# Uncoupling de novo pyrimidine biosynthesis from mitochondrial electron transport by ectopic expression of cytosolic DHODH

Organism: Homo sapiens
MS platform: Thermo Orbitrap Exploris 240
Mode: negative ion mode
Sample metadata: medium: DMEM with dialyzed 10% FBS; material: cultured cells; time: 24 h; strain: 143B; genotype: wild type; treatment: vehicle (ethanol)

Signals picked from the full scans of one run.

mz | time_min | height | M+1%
258.913 | 13.80 | 2.3e5 | -
394.872 | 13.80 | 1.9e5 | -
143.108 | 13.82 | 1.4e5 | -
372.902 | 13.83 | 1.7e6 | -
724.831 | 13.83 | 5.5e5 | -
157.123 | 13.83 | 3.2e5 | -
90.971 | 13.83 | 1.4e5 | -
89.024 | 13.85 | 5.0e5 | -
234.936 | 13.85 | 2.6e5 | -
163.062 | 13.85 | 2.4e5 | -
269.249 | 13.87 | 2.7e5 | -
281.161 | 13.90 | 1.7e5 | -
196.895 | 13.91 | 2.2e6 | -
116.929 | 13.91 | 1.9e6 | -
410.849 | 13.93 | 1.7e5 | -
636.849 | 13.94 | 1.6e5 | -
61.000 | 13.96 | 4.3e5 | -
570.848 | 13.97 | 9.4e5 | -
592.830 | 13.97 | 5.1e5 | -
60.981 | 13.97 | 2.6e5 | -
196.939 | 13.99 | 2.3e6 | -
394.884 | 13.99 | 9.7e5 | -
768.794 | 14.01 | 2.9e5 | -
614.812 | 14.02 | 4.6e5 | -
60.990 | 14.02 | 4.4e5 | -
416.866 | 14.04 | 1.1e6 | -
438.848 | 14.04 | 7.2e5 | -
636.794 | 14.04 | 4.8e5 | -
213.186 | 14.04 | 1.7e5 | -
60.986 | 14.05 | 5.2e5 | -
324.885 | 14.07 | 5.0e5 | -
102.056 | 14.07 | 2.1e5 | -
430.849 | 14.08 | 7.8e5 | -
399.848 | 14.08 | 6.1e5 | -
419.845 | 14.08 | 5.6e5 | -
346.866 | 14.08 | 4.6e5 | -
525.809 | 14.08 | 4.2e5 | -
478.840 | 14.08 | 3.3e5 | -
642.777 | 14.08 | 2.9e5 | -
287.899 | 14.08 | 2.6e5 | -
